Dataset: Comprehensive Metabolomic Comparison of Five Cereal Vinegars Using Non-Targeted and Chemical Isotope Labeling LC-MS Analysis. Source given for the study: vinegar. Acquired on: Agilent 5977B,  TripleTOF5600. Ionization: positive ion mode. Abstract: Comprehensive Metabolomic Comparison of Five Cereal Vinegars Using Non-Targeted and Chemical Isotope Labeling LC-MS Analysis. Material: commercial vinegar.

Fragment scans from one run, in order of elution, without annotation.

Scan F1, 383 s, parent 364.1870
mz,Height
364.1847,1.00
346.1348,0.15
328.1592,0.05
269.1571,0.21
269.1410,0.21
249.1221,0.35
248.0911,0.06
241.1538,0.03
227.1126,0.06
226.0856,0.12
221.1263,0.97
216.1203,0.04
171.0841,0.04
170.1144,0.10
124.1134,0.03
120.0800,0.11
116.0721,0.12
98.0983,0.07
96.0446,0.12
91.0519,0.06
72.0841,0.04
70.0664,0.11

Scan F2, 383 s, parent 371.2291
mz,Height
355.0698,0.30
281.0550,0.30
268.9758,0.08
266.9968,0.94
265.0144,0.10
250.9667,0.57
248.9915,0.18
229.1549,0.09
222.9330,0.13
205.0161,0.08
178.0838,1.00
176.0725,0.19
161.0594,0.49
160.0741,0.10
144.1007,0.16
143.0528,0.09
129.0576,0.08
116.0684,0.08
115.0557,0.09
86.0978,0.08
73.0486,0.33
70.0673,0.08

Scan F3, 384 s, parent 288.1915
mz,Height
288.1927,0.02
270.1155,0.02
157.0960,0.13
151.1202,0.03
144.0435,0.03
134.0527,0.02
132.1003,0.09
129.1017,1.00
86.0973,0.16
72.0825,0.89
55.0573,0.11

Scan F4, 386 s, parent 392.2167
mz,Height
392.2224,0.15
374.1835,0.03
328.1327,0.04
279.1312,1.00
235.1342,0.05
233.1403,0.02
211.1474,0.02
192.0985,0.03
183.1472,0.09
168.0396,0.03
165.0460,0.04
158.0827,0.03
150.0553,0.03
150.0325,0.05
150.0238,0.11
149.0238,0.20
147.0496,0.04
136.0724,0.08
120.0815,0.02
86.0979,0.06
72.0888,0.03
70.0665,0.30

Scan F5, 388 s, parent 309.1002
mz,Height
291.1579,0.54
263.1215,0.20
263.0410,0.34
217.0728,0.18
215.0192,0.18
195.1136,0.13
192.0994,0.12
179.0799,0.42
178.0765,0.12
177.0506,1.00
159.0372,0.60
152.0673,0.15
149.0569,0.26
145.0274,0.47
134.0471,0.14
131.0021,0.64
117.0328,0.62
116.0687,0.13
107.0655,0.12
103.0588,0.12
89.0399,0.27
70.0684,0.13

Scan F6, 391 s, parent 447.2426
mz,Height
430.1470,0.19
429.1305,0.26
381.0875,0.24
300.1350,0.11
287.1014,0.11
262.1342,0.15
242.1115,0.14
229.1165,0.63
219.1518,0.14
201.1156,0.20
196.0758,0.30
185.1032,0.38
170.0548,0.16
168.0771,0.26
158.0934,0.60
149.0305,0.11
144.1015,1.00
143.0670,0.11
128.1055,0.11
86.0959,0.30
84.0460,0.23
70.0691,0.21

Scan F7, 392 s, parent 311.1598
mz,Height
293.1241,0.06
265.1349,0.20
222.0813,0.07
198.0610,0.07
196.0541,0.07
178.0303,0.07
166.0410,0.14
136.0376,1.00
131.0058,0.08
130.9961,0.06
128.0601,0.06
124.0090,0.05
108.0474,0.07
96.0461,0.02
81.0358,0.12
81.0294,0.05
73.0494,0.02
72.0817,0.04

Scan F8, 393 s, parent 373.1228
mz,Height
373.1241,0.71
357.0640,0.39
283.0596,0.18
283.0378,0.11
281.0764,0.15
270.9736,0.18
269.0870,0.11
268.9955,1.00
267.9958,0.16
267.0137,0.21
266.9960,0.30
252.9683,0.88
250.9755,0.52
224.9359,0.16
214.9975,0.19
196.0917,0.12
194.9881,0.09
185.1282,0.09
177.0919,0.12
120.0864,0.10
86.0997,0.12
73.0514,0.26

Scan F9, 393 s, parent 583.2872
mz,Height
583.2847,0.09
566.2695,0.26
547.1610,0.25
494.2514,0.24
469.1799,0.47
468.2417,0.23
468.2252,0.74
440.2525,0.30
423.1944,1.00
422.2014,0.22
354.1935,0.20
343.1998,0.10
322.1500,0.26
309.1477,0.13
297.1409,0.87
269.9802,0.12
241.0980,0.34
240.0937,0.67
229.1434,0.93
197.0592,0.10
129.0643,0.33
85.0461,0.13

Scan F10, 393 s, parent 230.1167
mz,Height
214.0786,0.04
212.0667,0.10
184.0709,0.39
183.0648,0.04
174.0504,0.06
169.0524,0.06
166.0701,0.08
156.0726,0.11
140.0531,0.05
139.0520,0.03
129.0673,0.36
128.0626,0.22
118.0637,0.05
116.0596,0.06
108.0413,0.08
105.0690,1.00
103.0542,0.10
86.0951,0.04
79.0587,0.16
77.0406,0.31
70.0686,0.09
56.9672,0.03

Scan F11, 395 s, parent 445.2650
mz,Height
427.1608,0.20
341.0177,0.19
332.1867,0.09
298.2163,0.14
298.1225,0.06
281.0692,0.08
261.1681,0.09
261.1417,1.00
243.1392,0.07
215.1413,0.07
203.1113,0.10
199.1802,0.05
189.0941,0.08
185.1414,0.10
185.1251,0.38
166.1247,0.06
157.1332,0.45
148.0626,0.14
144.1028,0.07
86.0980,0.81
73.0536,0.06
69.0742,0.09

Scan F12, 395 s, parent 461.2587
mz,Height
461.2646,0.35
314.2056,0.15
302.0585,0.02
297.0938,0.04
279.0711,0.08
261.1421,1.00
252.0346,0.08
201.1202,0.56
186.1134,0.03
173.1268,0.86
148.0614,0.31
141.0955,0.05
136.0660,0.06
105.0627,0.05
86.0964,0.52
72.0840,0.02
69.0704,0.04
60.0469,0.14

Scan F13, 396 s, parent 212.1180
mz,Height
212.1169,1.00
210.1001,0.11
196.0844,0.19
184.0879,0.03
183.0840,0.11
179.0702,0.03
177.0553,0.04
170.1012,0.04
170.0742,0.04
169.0728,0.02
167.0658,0.10
166.0571,0.05
152.0612,0.03
151.0593,0.03
148.9096,0.02
143.0854,0.05
143.0619,0.07
141.0720,0.03
140.0506,0.07
128.0620,0.11
115.0534,0.08
67.0574,0.03

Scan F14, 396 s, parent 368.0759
mz,Height
368.0715,0.33
350.0670,0.08
294.1531,0.04
255.0966,0.10
254.9974,0.11
249.0704,0.07
237.9720,0.05
232.0587,0.03
228.1391,0.07
219.0756,0.03
213.0279,0.05
183.1126,0.07
182.0739,0.14
174.0232,0.14
174.0077,0.04
144.0766,0.04
142.0706,0.06
137.0589,0.10
132.0246,0.04
132.0111,0.11
120.9944,0.05
86.0980,1.00

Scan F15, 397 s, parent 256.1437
mz,Height
256.1424,0.20
238.1307,1.00
214.1056,0.07
214.0994,0.18
190.0648,0.10
182.0924,0.07
182.0668,0.20
181.0685,0.23
180.0715,0.41
168.0670,0.14
167.0775,0.06
165.0772,0.09
165.0669,0.09
164.0685,0.13
163.0595,0.12
123.0624,0.31
122.0602,0.17
94.0645,0.07
79.0630,0.04
77.0377,0.13
70.0698,0.04
67.0586,0.15

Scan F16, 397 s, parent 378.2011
mz,Height
378.2008,1.00
360.1661,0.02
332.1406,0.02
314.1140,0.04
283.1706,0.31
265.1510,0.04
255.1755,0.10
237.1562,0.09
227.1045,0.05
211.0972,0.02
199.1096,0.06
181.1661,0.03
181.0968,0.02
180.1355,0.02
180.1029,0.07
156.1008,0.03
155.1220,0.02
153.1054,0.04
144.1019,0.13
143.0472,0.06
86.0988,0.04
84.0811,0.02

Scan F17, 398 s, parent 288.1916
mz,Height
288.1894,0.02
270.1160,0.03
243.1707,0.04
200.1132,0.07
199.1093,0.03
189.1239,0.35
171.1125,0.03
157.0967,0.11
151.0751,0.03
143.1183,0.24
132.1025,0.26
129.1014,0.06
86.0981,0.34
72.0833,1.00
57.0601,0.04
56.0544,0.03
55.0579,0.23

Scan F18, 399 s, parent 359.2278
mz,Height
359.2293,0.03
341.2202,0.03
313.1337,0.05
298.1728,0.11
242.1412,0.10
231.0523,0.02
225.1085,0.03
204.0669,0.02
198.0799,0.04
197.1197,0.02
185.1279,0.24
182.1210,0.03
175.1045,0.19
171.1148,0.02
157.1332,1.00
157.0982,0.07
129.1023,0.19
118.0871,0.09
86.0977,0.65
72.0834,0.06
69.0752,0.04
55.0593,0.02

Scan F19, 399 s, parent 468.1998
mz,Height
468.2001,1.00
450.2072,0.03
348.1504,0.06
348.1380,0.04
348.1176,0.03
336.1684,0.08
249.0214,0.02
244.1297,0.42
227.0831,0.02
216.0963,0.08
213.1228,0.12
202.1355,0.06
199.1131,0.04
197.1247,0.04
185.0898,0.03
185.0763,0.03
147.0720,0.02
143.0528,0.04
130.0495,0.09
121.0626,0.12
84.0435,0.06
70.0669,0.08

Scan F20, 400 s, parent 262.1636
mz,Height
202.1372,0.23
198.1124,0.23
188.1074,0.11
185.0731,0.11
170.0969,0.11
155.0812,0.30
154.0707,0.56
146.0677,0.10
144.1035,1.00
138.0567,0.19
131.0088,0.19
115.0558,0.13
107.0537,0.17
98.1003,0.20
92.0595,0.14
91.0575,0.35
88.0440,0.08
88.0379,0.25
81.0313,0.07
71.0689,0.31
70.0680,0.44
56.0534,0.06

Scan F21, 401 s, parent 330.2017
mz,Height
312.1212,0.05
270.1007,0.06
257.1167,0.06
242.0797,0.03
242.0401,0.03
241.1599,0.04
228.0990,0.12
202.1073,0.13
192.0993,0.23
189.1236,0.40
167.0774,0.05
158.0543,0.05
146.0250,0.21
142.0860,0.04
117.0286,0.04
114.0929,0.21
110.0600,0.06
98.9887,0.05
72.0821,1.00
70.0676,0.03
67.0589,0.03
55.0566,0.15

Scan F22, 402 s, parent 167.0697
mz,Height
167.0727,0.79
151.0378,0.15
149.0213,0.10
134.0363,0.15
124.0537,0.14
123.0436,1.00
122.0631,0.19
122.0334,0.28
120.0785,0.09
106.0430,0.13
105.0336,0.21
94.0367,0.16
84.9593,0.79
79.0528,0.19
78.0457,0.50
77.0399,0.33
71.9552,0.11
65.0393,0.34
63.0266,0.27
56.9677,0.24
51.0284,0.21
50.0176,0.33

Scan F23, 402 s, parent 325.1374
mz,Height
325.1347,0.99
307.1260,0.12
307.0939,0.24
254.0898,0.05
233.1153,0.11
200.1128,0.15
196.1004,0.05
191.0777,1.00
189.0920,0.09
170.0335,0.04
163.0259,0.13
147.0912,0.08
65.0404,0.03

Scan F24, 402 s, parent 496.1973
mz,Height
401.1689,0.15
383.1496,1.00
371.1442,0.18
368.1270,0.07
356.1202,0.11
351.1281,0.09
339.1233,0.10
321.1121,0.04
319.1073,0.04
319.0972,0.05
309.1177,0.04
308.1075,0.06
279.1106,0.11
278.1530,0.17
277.1523,0.08
264.0786,0.04
247.0821,0.07
233.0976,0.09
229.0777,0.04
219.1141,0.05
217.0851,0.04
137.0799,0.04

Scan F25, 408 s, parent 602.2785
mz,Height
602.2697,0.04
384.1465,0.02
372.1704,0.02
273.0923,0.02
231.1125,1.00
214.0841,0.32
188.0697,0.19
169.0720,0.03
168.0800,0.09
159.0914,0.03
158.0963,0.40
154.0653,0.06
146.0598,0.03
143.0748,0.06
130.0634,0.05

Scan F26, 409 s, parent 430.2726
mz,Height
430.2682,0.53
283.1102,0.64
257.0507,0.65
242.1194,0.26
225.1403,0.51
220.1413,0.19
212.1433,0.62
211.9778,0.25
211.1390,0.71
205.0513,0.46
184.1491,0.95
183.1486,1.00
173.0921,0.22
169.0736,0.22
162.0663,0.38
158.0993,0.80
144.1054,0.31
121.0008,0.19
86.1022,0.53
72.0809,0.22
71.0693,0.21
70.0673,0.59

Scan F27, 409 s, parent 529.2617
mz,Height
529.2568,0.18
299.1653,0.07
299.1579,0.06
281.1605,0.04
281.1409,0.04
264.0950,0.05
231.1102,1.00
214.1253,0.03
214.0844,0.43
196.0737,0.07
188.0709,0.17
185.0101,0.02
168.0815,0.11
167.0730,0.03
158.0959,0.60
154.0666,0.07
144.1039,0.06
143.0689,0.07
130.0643,0.04
70.0647,0.03

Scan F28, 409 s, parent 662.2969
mz,Height
662.2999,0.12
644.2921,0.04
644.1971,0.16
447.0612,0.10
432.2032,0.43
432.1558,0.16
350.1640,0.12
285.1405,0.15
277.1117,0.12
277.1034,0.10
259.0853,0.13
241.0665,0.05
231.1154,1.00
214.0862,0.09
168.0732,0.20
167.0821,0.02
158.0976,0.24
158.0892,0.08
130.0579,0.09

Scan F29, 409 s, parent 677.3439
mz,Height
677.3412,0.11
659.2494,0.03
545.2216,0.04
545.1920,0.04
458.1866,0.02
447.2275,0.05
447.1880,0.08
429.1992,0.03
401.1379,0.03
350.1697,1.00
251.1060,0.07
231.1155,0.02
214.0844,0.07
158.0944,0.05
116.0750,0.02

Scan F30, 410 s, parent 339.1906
mz,Height
321.1890,1.00
321.1647,0.36
293.0722,0.25
275.1972,0.19
275.1719,0.29
247.1511,0.14
177.0509,0.19
175.0762,0.11
167.0813,0.07
146.0580,0.07
140.0684,0.03
138.0912,0.20
135.1083,0.13
122.0599,0.70
98.9707,0.03
72.0869,0.17
56.9673,0.04

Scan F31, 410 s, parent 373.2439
mz,Height
357.0662,0.38
287.0132,0.13
268.9960,1.00
267.9898,0.10
267.0002,0.46
252.9641,0.72
250.9726,0.11
243.1350,0.17
241.1049,0.15
217.1541,0.20
213.0851,0.15
158.0979,0.12
157.0980,0.24
135.0181,0.17
132.1006,0.21
130.0629,0.23
129.1036,0.29
86.0999,0.24
86.0941,0.13
84.0449,0.34
73.0487,0.24
72.0837,0.26

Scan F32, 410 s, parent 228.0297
mz,Height
192.0607,0.45
184.0920,0.15
182.0955,0.07
163.0769,0.21
156.0697,0.37
155.0643,0.07
138.0026,0.13
136.0795,0.25
130.9989,0.06
113.9627,0.47
112.1127,0.09
86.1006,0.05
72.9391,1.00
69.0736,0.05
56.9660,0.12

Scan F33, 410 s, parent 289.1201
mz,Height
216.1032,0.15
203.0789,0.11
201.1137,0.18
197.0686,0.10
175.0542,0.43
158.0414,0.19
157.0739,0.14
157.0437,0.22
154.0739,0.12
144.0750,0.13
137.0192,0.09
133.0098,1.00
130.0751,0.06
130.0676,0.14
130.0581,0.06
116.0638,0.08
114.9980,0.87
98.9799,0.10
88.0450,0.14
87.0072,0.05
86.0980,0.31
65.0408,0.06

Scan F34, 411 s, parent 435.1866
mz,Height
435.1865,0.43
417.1445,0.14
303.1108,1.00
303.0697,0.16
303.0531,0.09
285.1026,0.19
275.1151,0.17
267.0851,0.11
257.1042,0.63
257.0576,0.77
231.1112,0.34
229.1060,0.39
211.1013,0.11
171.0320,0.39
158.0941,0.14
153.0251,0.54
153.0181,0.26
143.0375,0.69
125.0267,0.14
123.0095,0.13
120.0783,0.11
56.9670,0.19

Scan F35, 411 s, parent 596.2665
mz,Height
578.2620,0.44
480.2259,0.13
366.1859,0.24
366.1357,1.00
366.1089,0.18
351.1764,0.12
348.1706,0.43
347.0457,0.17
331.0242,0.17
292.1092,0.21
273.1235,0.15
263.1365,0.20
231.1187,0.56
231.1038,0.19
223.1049,0.37
214.0966,0.13
214.0749,0.09
188.0682,0.23
168.0889,0.12
158.0944,0.43
146.0597,0.07
120.0803,0.13

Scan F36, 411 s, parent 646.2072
mz,Height
628.2518,0.47
514.1865,0.07
416.1031,0.06
370.1285,0.12
356.1353,0.06
271.0540,0.16
250.0884,0.05
232.1102,0.50
231.1130,1.00
214.0966,0.05
188.0664,0.04
183.0853,0.13
168.0834,0.12
158.0991,0.47

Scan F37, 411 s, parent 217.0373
mz,Height
202.1006,0.19
189.1061,0.55
168.0705,0.35
153.0253,0.41
153.0153,0.27
144.0795,0.21
143.0311,0.11
135.0140,0.05
128.0580,0.15
115.0443,0.05
103.0591,0.09
84.9597,1.00
71.9545,0.53
70.0665,0.15
69.0719,0.07
66.9840,0.11
64.9714,0.04
56.9660,0.87
55.0645,0.10

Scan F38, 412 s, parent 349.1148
mz,Height
331.1323,0.18
321.1151,0.09
303.1231,0.10
303.1081,0.14
289.1187,0.08
261.1313,0.08
257.1014,0.43
229.1089,0.09
217.0384,0.80
211.0971,0.20
178.0784,0.20
175.0498,0.11
171.0304,0.48
170.0957,0.14
161.0513,0.08
153.0219,1.00
143.0375,0.48
125.0289,0.22
114.9985,0.14
84.9624,0.21
71.9514,0.08
56.9680,0.27

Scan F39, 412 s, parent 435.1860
mz,Height
435.1801,0.12
321.1274,0.23
303.1120,0.66
303.0887,0.09
303.0671,0.06
285.0891,0.27
275.1221,0.20
257.1089,1.00
257.0631,0.30
239.0856,0.10
231.1130,0.19
229.1058,0.41
221.1257,0.07
211.1046,0.15
177.0913,0.08
171.0343,0.28
171.0190,0.08
153.0207,0.81
143.0386,0.39
125.0252,0.22
72.0810,0.09
56.9648,0.07

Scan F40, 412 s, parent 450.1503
mz,Height
450.1566,0.19
432.1686,0.43
432.1325,0.19
318.0688,0.41
290.0894,0.20
290.0724,0.35
274.0940,0.27
272.0600,0.34
270.1225,0.26
262.0883,0.97
259.0294,0.30
256.0685,0.33
232.1102,0.24
226.0620,1.00
213.0195,0.64
211.0041,0.42
180.9177,0.23
176.0121,0.43
157.9949,0.50
156.9606,0.29
142.9792,0.34
126.9465,0.21

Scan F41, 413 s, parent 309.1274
mz,Height
309.1239,0.06
289.1151,0.09
271.1144,0.08
263.1199,0.50
261.1245,0.06
245.1084,0.06
217.0892,0.12
207.0573,0.30
195.0695,0.09
195.0575,0.23
177.0521,0.72
175.0553,0.08
171.0373,0.08
159.0393,0.08
135.0027,1.00
133.0102,0.24
131.0005,0.17
117.0312,0.07
116.9919,0.81
114.9948,0.27
89.0351,0.06
69.0705,0.12

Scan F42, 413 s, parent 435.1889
mz,Height
435.1877,0.08
417.1732,0.08
321.1215,0.11
303.1160,0.31
303.1011,0.29
303.0831,0.12
275.1191,0.33
271.1720,0.15
257.1089,1.00
257.0649,0.25
257.0431,0.17
239.0984,0.08
231.1108,0.09
229.1117,0.10
217.0314,0.11
211.1014,0.11
189.0341,0.07
171.0327,0.30
153.0209,0.47
143.0348,0.31
127.0107,0.09
125.0236,0.12

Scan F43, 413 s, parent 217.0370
mz,Height
173.0774,0.24
171.0503,0.12
155.0695,0.17
153.0202,0.75
144.0800,0.45
143.0665,0.22
130.0636,0.05
125.0242,0.05
121.0630,0.20
119.0835,0.10
117.0670,0.45
110.9749,0.10
97.9680,0.14
89.9387,0.13
84.9598,1.00
71.9567,0.12
65.0419,0.11
56.9672,0.87

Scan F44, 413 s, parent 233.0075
mz,Height
190.0750,0.24
173.0672,0.29
171.1027,0.22
169.0790,0.48
168.0794,0.61
167.0699,0.31
160.1036,0.97
159.0992,0.84
158.1058,0.30
158.0935,0.95
157.0839,0.37
156.9918,0.23
155.0683,0.23
147.0884,0.54
145.0806,0.82
144.0778,0.99
143.0750,1.00
131.0691,0.37
130.0643,0.55
128.0626,0.30
117.0601,0.42
91.0574,0.21

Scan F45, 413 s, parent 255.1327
mz,Height
237.1257,0.04
210.1243,0.06
209.1266,0.18
194.0833,0.04
181.1329,0.98
181.0826,0.10
180.1025,0.04
180.0752,0.05
153.1397,0.03
153.0668,0.05
149.1096,0.03
130.0860,1.00
125.0693,0.07
99.9420,0.03
84.0823,0.90
83.0494,0.06
82.0685,0.03
70.0672,0.63
68.0512,0.03
67.0560,0.04
56.0534,0.13
55.0572,0.14

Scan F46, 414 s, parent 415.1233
mz,Height
415.1249,0.14
283.0711,0.04
281.1121,0.08
272.1529,0.16
254.1566,0.08
235.0698,0.15
214.9822,0.07
213.0827,0.26
199.1172,0.07
162.0521,0.06
159.0754,0.18
158.0954,0.15
147.0443,1.00
144.0997,0.26
140.0767,0.03
131.0884,0.05
119.0454,0.27
116.0723,0.17
97.0301,0.07
86.0959,0.04
70.0682,0.06

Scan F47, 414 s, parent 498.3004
mz,Height
462.1707,0.10
434.1694,0.15
369.1570,0.09
366.1237,0.09
268.0603,0.11
231.1208,0.07
231.1069,0.20
213.1164,0.15
169.0764,1.00
168.0705,0.09
166.0913,0.03
158.0934,0.13
130.0652,0.03
72.0807,0.10

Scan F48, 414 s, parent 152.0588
mz,Height
124.9926,1.00
110.9818,0.11
110.9738,0.42
93.0609,0.21
92.9012,0.45
82.9869,0.13
71.9529,0.76
69.0723,0.06
66.9870,0.91
64.9730,0.12
56.9661,0.71
54.9879,0.05

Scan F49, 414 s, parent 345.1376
mz,Height
327.1135,0.25
258.1088,0.50
255.1372,0.16
225.0789,0.41
215.0876,0.20
204.0562,0.20
198.0869,0.19
186.0900,0.19
184.1272,0.33
183.1150,0.21
182.0877,0.19
176.0700,0.18
171.0318,0.18
165.0674,0.33
154.0281,0.17
151.0781,0.25
140.0691,0.29
137.0611,0.34
122.0517,0.30
99.0470,0.41
86.0985,1.00
72.0821,0.28

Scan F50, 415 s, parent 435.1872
mz,Height
417.2155,0.14
321.1136,0.09
303.1091,0.67
257.1078,1.00
257.0445,0.11
229.1143,0.13
217.0391,0.14
177.0926,0.06
171.0328,0.55
169.0746,0.07
158.0891,0.07
153.0250,0.68
152.0648,0.06
144.0835,0.13
143.0382,0.55
130.0861,0.14
125.0253,0.21
120.0766,0.11
84.9578,0.11
72.0838,0.10
70.0681,0.19
56.9688,0.16

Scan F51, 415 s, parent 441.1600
mz,Height
423.2236,0.12
327.0931,0.29
299.1118,0.14
299.0993,0.14
299.0850,0.22
289.1329,0.17
281.0878,0.10
253.0923,0.16
226.1137,0.21
213.0248,1.00
195.0166,0.22
185.0365,0.24
185.0260,0.62
181.1339,0.13
177.0518,0.20
167.0146,0.08
158.0181,0.07
128.9642,0.26
123.0641,0.07
98.9550,0.12
80.9401,0.07
70.0691,0.09

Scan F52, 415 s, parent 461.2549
mz,Height
461.2503,1.00
330.1080,0.16
310.2182,0.10
284.1441,0.10
260.1604,0.19
247.1297,0.94
241.1070,0.14
231.1090,0.55
214.0912,0.38
201.1175,0.29
197.1277,0.20
187.1433,0.38
183.0879,0.28
167.0711,0.11
158.0997,0.76
158.0835,0.16
143.0693,0.14
142.1261,0.28
140.0750,0.10
86.0957,0.62
72.0839,0.15
70.0640,0.10

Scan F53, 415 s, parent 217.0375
mz,Height
189.1049,0.05
155.0562,0.10
153.0204,0.52
145.0702,0.18
97.9630,0.08
96.9939,0.11
94.0697,0.04
84.9584,1.00
81.0036,0.27
78.9935,0.10
71.9515,0.39
69.0682,0.06
56.9647,0.75
55.9592,0.03
55.0561,0.24

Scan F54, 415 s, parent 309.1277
mz,Height
289.1329,0.08
289.1196,0.22
265.1037,0.10
263.1254,0.34
261.1173,0.06
245.1082,0.12
217.0859,0.07
207.0583,0.44
195.0609,0.38
177.0501,0.58
175.0804,0.05
175.0538,0.24
162.0915,0.06
157.0469,0.18
149.0578,0.14
145.0279,0.17
135.0029,1.00
133.0065,0.17
131.0033,0.20
116.9930,0.87
114.9993,0.30
69.0717,0.06

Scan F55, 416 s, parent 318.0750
mz,Height
300.1350,0.28
262.0847,0.13
262.0778,0.11
255.1297,0.29
226.0645,1.00
211.0032,0.32
209.1272,0.12
204.0113,0.29
176.0142,0.45
158.0021,0.47
156.9970,0.13
144.1041,0.17
143.9470,0.12
142.9785,0.55
139.9907,0.12
127.9939,0.23
124.9676,0.18
110.9523,0.16
89.9424,0.28
86.0979,0.12
72.9386,0.27
55.9374,0.38

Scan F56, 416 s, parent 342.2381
mz,Height
282.0947,0.03
280.0989,0.02
252.1333,0.03
239.1333,0.03
229.1539,0.05
227.1729,0.19
199.1799,0.84
198.0877,0.04
191.0803,0.03
165.0678,0.02
127.0576,0.03
127.0051,0.02
116.0711,0.43
86.0977,1.00
70.0675,0.30
69.0714,0.10
56.0600,0.03

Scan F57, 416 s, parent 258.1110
mz,Height
258.1111,0.46
217.0429,0.22
212.1053,0.06
198.0443,0.09
194.0774,0.06
180.0776,0.06
178.0865,0.05
171.0338,0.11
169.0535,0.05
153.0232,0.48
143.0388,0.07
138.0549,0.11
121.0646,0.47
103.0561,0.06
93.0719,0.06
91.0535,0.14
84.9602,0.39
81.0360,1.00
77.0420,0.15
71.9553,0.05
56.9683,0.14
53.0430,0.12

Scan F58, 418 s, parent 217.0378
mz,Height
171.0353,0.09
158.0854,0.04
155.0771,0.44
153.0212,0.70
144.0757,0.08
139.0753,0.08
111.0412,0.11
110.9732,0.22
98.9781,0.14
97.9691,0.03
84.9611,1.00
83.0524,0.19
81.0064,0.05
71.9552,0.31
71.9320,0.06
69.0716,0.12
66.9873,0.04
56.9684,0.79
55.0621,0.08

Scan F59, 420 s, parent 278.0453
mz,Height
260.1239,0.24
260.0887,0.18
204.0572,0.16
186.1136,0.20
176.0072,0.15
163.9757,0.23
163.9694,0.33
159.0104,0.32
158.0012,0.18
156.9590,0.14
151.0398,0.13
149.1054,1.00
145.9630,0.46
144.9538,0.13
133.0621,0.21
126.9486,0.12
121.9940,0.12
115.9558,0.92
114.9472,0.20
72.9376,0.31
70.0699,0.21
55.9405,0.12

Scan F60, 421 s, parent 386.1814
mz,Height
322.1197,0.08
304.1471,0.06
297.1779,0.06
297.1655,0.06
266.0835,0.19
254.1384,0.82
243.1294,0.05
236.1275,1.00
208.1344,0.06
198.1272,0.13
196.0660,0.06
194.0780,0.12
180.0647,0.55
171.1129,0.06
166.0756,0.06
162.0550,0.09
161.0853,0.06
130.0897,0.20
122.0589,0.25
72.9363,0.06
72.0823,0.08
70.0658,0.08

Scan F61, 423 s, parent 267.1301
mz,Height
267.1279,1.00
249.1162,0.15
221.1113,0.14
207.1026,0.05
154.0435,0.90
136.0810,0.07
135.0024,0.11
131.0609,0.14
126.0495,0.14
124.0139,0.14
114.9952,0.10
77.0448,0.17

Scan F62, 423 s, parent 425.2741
mz,Height
407.2354,0.04
407.1970,0.16
407.1660,0.57
407.1382,0.37
354.1540,0.11
311.0715,0.14
310.2184,0.07
292.1019,0.07
261.1209,0.03
213.1220,1.00
110.0690,0.06
70.0665,0.33

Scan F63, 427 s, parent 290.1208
mz,Height
274.1026,0.22
273.0907,0.28
244.1383,0.16
217.1081,0.57
217.0944,0.22
216.1044,0.44
211.0992,0.37
181.0865,0.84
171.0992,0.81
170.0972,0.33
169.0838,1.00
168.0698,0.54
167.0750,0.39
156.0707,0.25
155.0642,0.50
154.0625,0.17
152.1004,0.17
149.0689,0.21
147.0580,0.33
145.0685,0.16
144.0821,0.16
131.0801,0.15
